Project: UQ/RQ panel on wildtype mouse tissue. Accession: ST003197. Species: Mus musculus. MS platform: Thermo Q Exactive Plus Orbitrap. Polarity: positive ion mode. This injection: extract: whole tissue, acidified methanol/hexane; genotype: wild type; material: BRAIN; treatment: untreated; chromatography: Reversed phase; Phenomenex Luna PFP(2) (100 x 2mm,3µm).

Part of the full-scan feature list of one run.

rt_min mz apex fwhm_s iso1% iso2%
11.37 877.561 3.2e4 4 - -
11.37 911.558 3.0e4 14 - -
11.37 872.573 2.1e4 2 - -
11.37 902.594 4.7e4 13 58 -
11.37 906.600 2.7e4 1 - -
11.38 906.627 3.3e4 3 - -
11.38 846.486 2.5e4 3 - -
11.38 764.633 2.2e4 3 - -
11.38 836.215 2.0e4 1 - -
11.39 770.538 4.0e4 1 - -
11.39 853.493 2.0e4 2 - -
11.39 800.546 2.5e4 3 - -
11.39 773.592 4.1e4 1 - -
11.39 852.474 2.7e4 1 - -
11.39 893.481 2.4e4 4 - -
11.40 773.548 4.5e4 2 - -
11.40 902.570 4.3e4 1 - -
11.40 721.583 3.8e4 30 - -
11.40 863.529 2.3e4 7 - -
11.40 798.555 5.7e4 1 - -
11.41 831.575 2.8e4 4 - -
11.41 822.594 2.8e4 2 - -
11.41 842.582 3.8e4 1 - -
11.41 903.568 2.0e4 2 - -
11.42 799.552 2.6e4 3 - -
11.42 708.518 2.4e4 3 - -
11.42 852.483 2.6e4 2 - -
11.42 907.524 2.1e4 6 - -
11.43 798.558 5.4e4 2 - -
11.43 773.596 5.3e4 3 - -
11.43 852.494 3.1e4 1 - -
11.43 801.555 2.3e4 4 - -
11.43 822.586 2.5e4 1 - -
11.43 680.480 2.2e4 3 - -
11.43 848.481 2.0e4 1 63 -
11.44 847.488 2.4e4 5 - -
11.45 879.584 3.0e4 1 - -
11.45 877.560 3.5e4 2 - -
11.45 856.504 2.2e4 1 - -
11.45 879.560 2.2e4 3 - -
11.46 708.509 2.1e4 4 37 -
11.46 830.555 5.0e4 3 - -
11.46 708.519 2.1e4 1 37 -
11.46 831.535 2.7e4 2 - -
11.46 717.552 2.1e4 1 - -
11.46 800.545 2.3e4 2 - -
11.47 815.541 7.1e4 4 - -
11.47 912.559 2.1e4 5 - -
11.48 902.592 4.4e4 2 - -
11.49 831.561 2.9e4 2 - -
